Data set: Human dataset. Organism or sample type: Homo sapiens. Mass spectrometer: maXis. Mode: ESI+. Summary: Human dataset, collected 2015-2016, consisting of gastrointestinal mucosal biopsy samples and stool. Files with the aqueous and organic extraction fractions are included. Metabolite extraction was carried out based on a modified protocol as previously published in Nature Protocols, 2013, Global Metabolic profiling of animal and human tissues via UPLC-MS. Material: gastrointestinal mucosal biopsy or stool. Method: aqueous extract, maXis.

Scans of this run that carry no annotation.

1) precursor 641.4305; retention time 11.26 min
mass/charge rel_int
117.958 4
133.084 4
153.066 4
155.101 4
179.950 4
233.178 4
243.110 6
264.866 4
295.193 5
301.078 4
389.257 4
391.765 4
394.926 4
428.732 5
453.427 4
503.968 5
505.347 10
530.746 4
615.032 5
634.712 4
637.382 4
641.431 100

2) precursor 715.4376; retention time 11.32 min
mass/charge rel_int
147.035 11
166.088 13
174.992 12
184.073 24
235.790 11
265.067 12
268.066 12
295.072 11
338.158 12
349.059 12
356.118 10
404.719 10
436.085 13
469.670 12
478.218 11
518.167 10
565.950 11
568.932 12
594.457 11
636.357 10
645.360 15
715.439 100

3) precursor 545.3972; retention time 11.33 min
mass/charge rel_int
169.188 10
175.084 11
186.901 11
200.062 10
205.960 10
205.994 12
209.770 13
223.079 10
242.118 10
264.898 10
274.834 12
295.188 10
339.763 10
376.396 22
377.395 10
394.410 15
403.719 12
413.215 10
439.129 11
459.158 10
484.804 11
545.404 100

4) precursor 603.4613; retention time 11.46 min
mass/charge rel_int
305.226 5
321.208 83
322.212 25
323.217 4
337.203 5
339.219 100
340.222 29
341.223 5
357.230 21
358.232 8

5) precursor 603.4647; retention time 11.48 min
mass/charge rel_int
321.209 100
322.212 17
339.219 98
339.330 5
340.222 32
357.229 24
358.228 5

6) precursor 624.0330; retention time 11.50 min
mass/charge rel_int
477.988 6
540.004 14
558.016 5
622.030 100

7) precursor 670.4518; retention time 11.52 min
mass/charge rel_int
129.101 9
131.044 9
166.101 8
189.026 8
331.204 10
350.760 7
384.167 7
386.183 9
456.679 7
475.985 7
490.230 8
494.151 7
531.347 7
543.132 8
563.370 8
588.822 8
622.023 55
623.025 13
624.035 13
625.549 8
668.477 12
670.456 100

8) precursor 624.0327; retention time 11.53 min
mass/charge rel_int
393.970 4
477.988 6
540.006 14
558.017 5
622.029 100

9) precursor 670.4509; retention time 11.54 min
mass/charge rel_int
117.093 7
177.112 10
182.030 6
186.123 6
201.019 8
325.075 7
387.204 7
421.229 6
476.062 7
494.471 7
505.331 10
557.197 11
613.261 8
622.032 34
622.111 8
623.033 8
632.358 7
642.906 8
658.747 7
668.452 11
668.606 7
670.453 100

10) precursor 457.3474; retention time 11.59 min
mass/charge rel_int
96.090 10
98.978 11
115.943 11
186.118 10
191.008 11
192.020 10
199.008 11
205.084 11
209.891 10
230.859 10
334.828 10
337.211 11
345.243 12
352.709 11
360.254 10
361.691 10
375.761 11
390.033 10
405.204 12
409.156 10
424.182 10
457.348 100

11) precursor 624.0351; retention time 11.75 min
mass/charge rel_int
393.971 5
477.989 5
540.007 14
558.015 6
622.029 100

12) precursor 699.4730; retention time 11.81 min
mass/charge rel_int
124.081 13
133.102 10
135.107 11
157.121 12
184.073 15
185.161 11
233.166 12
340.221 11
424.407 10
426.250 11
427.196 12
445.121 11
461.382 13
508.167 14
514.450 12
518.276 11
614.602 11
621.437 11
638.513 11
659.279 51
660.291 17
699.473 100

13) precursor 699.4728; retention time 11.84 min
mass/charge rel_int
117.091 6
161.051 8
184.077 9
200.983 7
207.138 6
221.115 7
326.250 7
339.231 7
447.286 6
496.982 7
502.213 6
505.324 7
514.461 8
547.543 7
569.934 7
598.593 7
622.022 10
659.281 11
696.189 7
696.467 7
697.505 6
699.473 100

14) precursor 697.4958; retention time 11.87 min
mass/charge rel_int
100.133 54
127.090 53
155.099 53
157.098 53
157.126 52
184.074 77
186.118 100
210.122 55
232.131 59
257.079 55
305.121 51
412.209 53
425.786 49
457.296 49
478.967 57
485.259 50
502.566 51
533.675 53
563.389 97
614.015 56
659.272 76
695.549 50

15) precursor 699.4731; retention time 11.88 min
mass/charge rel_int
117.960 4
140.997 4
157.103 4
184.075 6
225.072 5
389.251 4
415.216 4
427.220 4
443.200 4
447.282 4
454.029 4
471.906 4
506.061 4
525.285 4
606.042 4
638.450 4
659.288 7
679.497 4
687.025 5
691.670 4
696.463 6
699.472 100

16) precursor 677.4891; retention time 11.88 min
mass/charge rel_int
117.086 9
124.079 7
136.132 7
159.155 8
174.077 7
175.135 9
177.112 7
184.072 100
185.078 17
186.077 8
233.173 9
306.189 7
386.930 7
393.097 8
415.090 8
417.214 8
481.509 7
525.164 7
565.969 8
581.238 17
596.944 7
671.366 8

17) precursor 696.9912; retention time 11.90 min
mass/charge rel_int
115.965 81
166.094 88
179.990 81
215.141 88
221.142 83
232.128 75
253.147 75
267.086 77
341.301 77
396.054 77
437.208 76
447.299 93
463.261 77
505.338 81
514.457 80
526.276 79
527.975 84
564.386 81
581.255 76
591.573 88
618.778 99
659.277 100

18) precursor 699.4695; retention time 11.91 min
mass/charge rel_int
95.090 4
170.995 3
184.067 8
185.166 3
233.905 3
239.157 3
261.096 3
314.671 4
343.212 3
368.885 4
381.010 3
392.288 4
427.747 3
448.289 4
479.965 3
505.328 6
563.370 4
659.290 7
679.460 4
691.499 4
696.467 5
699.474 100

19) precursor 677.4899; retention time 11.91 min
mass/charge rel_int
108.086 34
115.076 8
117.093 14
124.085 9
144.076 9
146.107 9
184.073 100
185.076 14
204.147 15
233.172 13
366.894 8
374.851 9
423.104 8
482.965 9
498.003 8
513.389 8
581.234 11
583.299 9
591.922 8
603.018 9
650.116 9
675.507 9

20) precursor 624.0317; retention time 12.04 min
mass/charge rel_int
415.970 4
475.992 5
477.990 7
540.004 13
558.015 5
622.028 100

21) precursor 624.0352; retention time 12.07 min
mass/charge rel_int
477.988 7
540.003 15
558.018 5
622.029 100

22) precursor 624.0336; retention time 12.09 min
mass/charge rel_int
455.983 4
475.992 5
477.987 6
540.005 14
558.016 6
622.029 100

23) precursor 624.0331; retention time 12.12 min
mass/charge rel_int
393.972 6
475.993 4
477.987 8
540.004 13
558.013 5
622.029 100

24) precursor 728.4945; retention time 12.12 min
mass/charge rel_int
144.072 5
166.086 5
169.103 4
173.115 4
184.071 4
232.134 4
323.237 4
339.287 8
347.139 4
352.810 4
385.280 4
392.289 4
460.968 4
512.749 4
525.664 5
564.384 4
570.495 4
583.335 5
591.322 5
638.287 4
699.707 4
728.494 100

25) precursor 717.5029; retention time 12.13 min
mass/charge rel_int
115.079 17
117.096 13
137.107 10
177.115 16
184.072 100
186.125 16
233.174 10
240.097 9
365.151 9
388.239 9
389.246 15
390.265 12
446.288 14
447.288 13
448.298 19
505.332 22
506.325 14
563.385 16
564.392 13
621.416 12
623.446 10
679.446 9

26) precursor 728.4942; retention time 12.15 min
mass/charge rel_int
133.091 4
144.074 4
157.098 4
241.060 4
293.204 4
296.835 4
339.294 4
349.248 4
441.191 4
454.941 4
461.416 4
505.340 4
553.562 4
619.401 8
621.429 4
649.786 4
661.164 4
679.443 5
707.442 4
717.016 4
725.750 4
728.493 100

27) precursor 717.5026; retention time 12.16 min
mass/charge rel_int
117.090 27
124.999 9
175.132 23
184.073 100
186.134 10
233.175 14
256.164 9
313.196 10
339.210 11
371.241 12
389.253 17
447.292 30
448.290 13
482.344 9
501.233 9
503.320 11
505.336 28
507.332 9
561.365 9
565.423 9
621.416 10
679.464 18

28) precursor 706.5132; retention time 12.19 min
mass/charge rel_int
104.108 11
108.084 11
115.954 12
117.088 22
157.125 25
175.133 29
184.073 100
185.073 18
205.124 13
279.110 11
301.814 10
313.273 10
322.929 11
328.807 11
343.194 11
367.283 11
402.716 10
408.234 11
444.189 10
472.285 10
518.035 10
704.533 16

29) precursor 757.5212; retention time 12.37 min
mass/charge rel_int
184.073 100
757.512 41

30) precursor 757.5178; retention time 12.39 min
mass/charge rel_int
184.072 100
185.076 9
757.511 32

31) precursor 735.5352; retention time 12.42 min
mass/charge rel_int
108.084 11
110.075 10
115.072 11
117.092 16
124.998 17
157.125 13
175.140 27
176.134 11
183.057 11
184.074 100
185.070 10
202.895 9
233.168 17
238.118 10
246.242 10
293.229 10
300.280 9
322.204 9
563.742 9
581.111 9
609.246 9
731.456 11

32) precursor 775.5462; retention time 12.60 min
mass/charge rel_int
100.012 11
102.066 10
184.073 100
185.074 23
293.205 10
313.196 20
339.288 23
389.251 16
401.263 10
412.734 10
447.301 23
448.074 9
449.295 10
505.326 10
506.342 14
547.701 10
563.385 21
591.526 17
621.422 15
679.459 12
721.505 10
773.616 17

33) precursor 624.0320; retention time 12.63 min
mass/charge rel_int
475.991 5
477.991 6
540.005 13
558.013 5
622.028 100

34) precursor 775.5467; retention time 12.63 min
mass/charge rel_int
137.104 4
175.132 6
184.073 100
185.075 14
233.171 13
292.224 4
328.284 4
339.281 7
371.246 5
388.290 4
389.247 5
390.244 4
447.283 10
505.331 5
563.370 9
564.378 8
591.534 6
621.414 7
679.465 10
737.481 4
738.481 5

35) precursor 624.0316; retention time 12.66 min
mass/charge rel_int
393.969 4
477.989 6
540.006 15
558.012 5
622.029 100

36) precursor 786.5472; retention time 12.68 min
mass/charge rel_int
124.998 5
184.072 100
185.078 5
603.526 6
604.537 4
605.549 14
786.536 56

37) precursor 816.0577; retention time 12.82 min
mass/charge rel_int
161.102 5
173.128 5
177.118 7
184.074 100
185.077 11
191.095 5
197.117 5
208.001 9
244.179 5
267.264 6
274.092 6
297.964 5
340.310 6
505.319 5
516.827 5
628.543 8
629.531 9
630.553 7
631.563 6
633.584 5
673.529 5
816.058 56

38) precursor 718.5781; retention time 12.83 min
mass/charge rel_int
98.989 6
149.125 6
184.071 100
185.072 8
235.018 6
252.267 6
264.269 15
266.281 21
272.253 11
282.273 16
284.298 11
285.296 8
453.834 7
467.352 7
518.482 12
520.491 6
522.480 6
524.037 6
536.511 10
537.499 9
538.515 32
539.521 11

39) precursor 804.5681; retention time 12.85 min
mass/charge rel_int
157.102 19
162.913 11
175.131 14
184.073 100
255.158 20
267.000 11
283.994 13
331.205 26
412.249 11
447.292 28
505.334 16
506.335 15
522.503 12
561.358 22
563.382 29
564.383 14
621.410 12
621.455 15
679.454 12
679.474 14
737.502 16
795.521 14

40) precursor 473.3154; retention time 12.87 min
mass/charge rel_int
117.067 10
119.957 10
134.980 9
190.902 9
241.898 11
249.069 33
251.044 12
266.777 10
285.278 9
305.127 52
306.129 30
306.196 9
313.205 9
341.302 16
352.141 10
360.753 8
361.191 100
362.199 26
363.175 12
417.251 20
418.262 10
471.330 10

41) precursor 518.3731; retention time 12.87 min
mass/charge rel_int
147.119 7
165.085 6
169.002 8
186.069 6
254.032 6
281.799 7
285.187 6
287.798 6
305.131 26
306.137 10
340.299 6
354.340 6
361.190 100
362.199 30
379.703 6
383.735 6
417.256 57
418.258 24
419.257 13
472.175 8
473.323 22
474.314 14

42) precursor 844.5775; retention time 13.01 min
mass/charge rel_int
121.102 7
140.115 8
145.108 8
151.152 8
157.103 9
254.105 7
274.178 9
293.928 8
305.977 8
384.968 9
420.207 8
499.172 8
502.343 7
505.224 9
510.197 7
563.359 10
656.599 11
657.552 7
659.605 21
661.600 9
662.602 10
844.577 100

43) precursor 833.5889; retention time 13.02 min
mass/charge rel_int
175.133 13
178.902 12
184.072 100
185.076 11
186.119 12
202.844 15
208.947 13
366.140 11
389.250 13
399.031 13
447.293 17
505.337 15
563.374 18
564.403 12
566.604 11
619.368 12
621.410 17
677.434 15
679.456 19
736.400 14
737.481 12
748.487 32

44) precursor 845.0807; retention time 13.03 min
mass/charge rel_int
108.086 7
184.072 9
194.999 7
265.988 7
283.007 7
390.256 6
416.706 7
518.208 7
560.816 7
605.534 9
605.582 6
659.596 7
660.606 8
662.623 7
663.475 7
667.665 6
741.909 8
757.504 7
795.543 9
842.533 6
843.259 7
845.087 100

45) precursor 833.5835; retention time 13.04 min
mass/charge rel_int
117.089 13
124.088 12
146.984 28
184.073 100
186.123 10
195.069 10
206.134 13
207.997 14
233.178 23
331.206 14
339.286 11
389.254 15
391.237 10
506.335 15
564.370 11
575.506 16
577.505 11
621.406 11
631.597 11
747.467 10
776.442 11
795.544 15

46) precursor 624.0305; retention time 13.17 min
mass/charge rel_int
475.994 5
477.987 6
540.006 11
558.017 5
622.029 100

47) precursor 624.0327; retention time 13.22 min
mass/charge rel_int
475.988 5
477.988 7
540.004 15
558.015 5
622.028 100

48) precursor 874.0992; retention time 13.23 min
mass/charge rel_int
145.168 12
157.006 9
175.124 11
222.996 9
255.219 11
305.975 9
371.223 10
396.351 12
428.270 11
445.306 10
447.320 9
549.352 9
562.363 9
564.375 9
614.538 9
624.196 11
661.052 11
689.645 10
702.447 9
737.486 11
804.587 11
874.104 100

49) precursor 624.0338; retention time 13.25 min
mass/charge rel_int
393.970 5
455.987 5
475.991 4
477.989 7
540.006 15
558.013 5
622.029 100

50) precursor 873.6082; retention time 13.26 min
mass/charge rel_int
172.105 61
186.075 50
227.137 51
233.166 55
264.025 54
306.002 50
313.180 48
314.082 53
317.024 71
389.225 55
551.612 51
554.715 54
570.234 51
613.596 50
679.453 56
689.626 52
773.356 60
795.549 100
796.596 50
834.370 53
845.444 49
866.926 51

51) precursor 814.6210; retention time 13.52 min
mass/charge rel_int
93.077 6
137.125 6
173.814 6
175.134 6
184.072 100
185.073 6
207.995 15
209.005 6
265.936 6
286.961 6
354.303 7
479.224 6
520.235 6
557.324 6
561.344 6
605.536 6
627.024 6
629.542 9
630.546 10
753.510 7
797.703 6
811.593 10

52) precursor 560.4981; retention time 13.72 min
mass/charge rel_int
158.962 7
162.911 5
195.075 5
232.295 9
241.060 5
244.841 6
252.869 7
278.117 6
304.236 6
326.146 6
426.662 5
427.122 7
456.420 6
473.434 9
474.431 5
495.254 6
503.446 7
515.326 5
528.443 10
548.466 9
552.505 5
560.501 100

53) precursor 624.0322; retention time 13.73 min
mass/charge rel_int
393.967 4
455.989 4
477.986 6
540.004 16
558.021 5
622.029 100
624.034 4

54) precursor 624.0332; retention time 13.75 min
mass/charge rel_int
393.970 5
455.988 4
475.994 5
477.988 5
540.004 16
558.017 5
622.029 100

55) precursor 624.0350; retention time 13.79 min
mass/charge rel_int
477.987 6
540.005 12
622.029 100

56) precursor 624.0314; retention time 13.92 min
mass/charge rel_int
477.986 5
540.005 12
558.016 5
622.029 100

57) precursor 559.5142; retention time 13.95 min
mass/charge rel_int
198.966 4
224.950 5
230.859 4
231.077 4
238.887 4
242.846 3
263.883 5
273.121 5
274.069 4
279.230 5
301.026 4
384.769 5
395.243 4
398.999 5
411.200 3
414.123 5
445.311 3
492.062 3
527.332 5
554.036 4
557.400 3
559.513 100

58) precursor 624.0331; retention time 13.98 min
mass/charge rel_int
455.991 5
477.989 6
540.005 15
558.016 6
622.029 100

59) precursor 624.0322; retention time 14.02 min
mass/charge rel_int
477.988 7
540.004 14
558.017 5
622.029 100
624.030 4

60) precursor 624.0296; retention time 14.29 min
mass/charge rel_int
393.971 6
477.985 6
540.005 13
558.014 7
622.029 100

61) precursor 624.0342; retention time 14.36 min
mass/charge rel_int
393.968 5
477.987 6
540.006 17
558.014 5
622.028 100

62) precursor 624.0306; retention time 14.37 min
mass/charge rel_int
393.969 5
475.992 6
477.990 7
540.006 18
558.014 6
622.029 100

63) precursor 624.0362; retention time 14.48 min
mass/charge rel_int
393.971 4
413.973 5
475.994 5
477.985 6
540.008 18
558.015 9
622.029 100
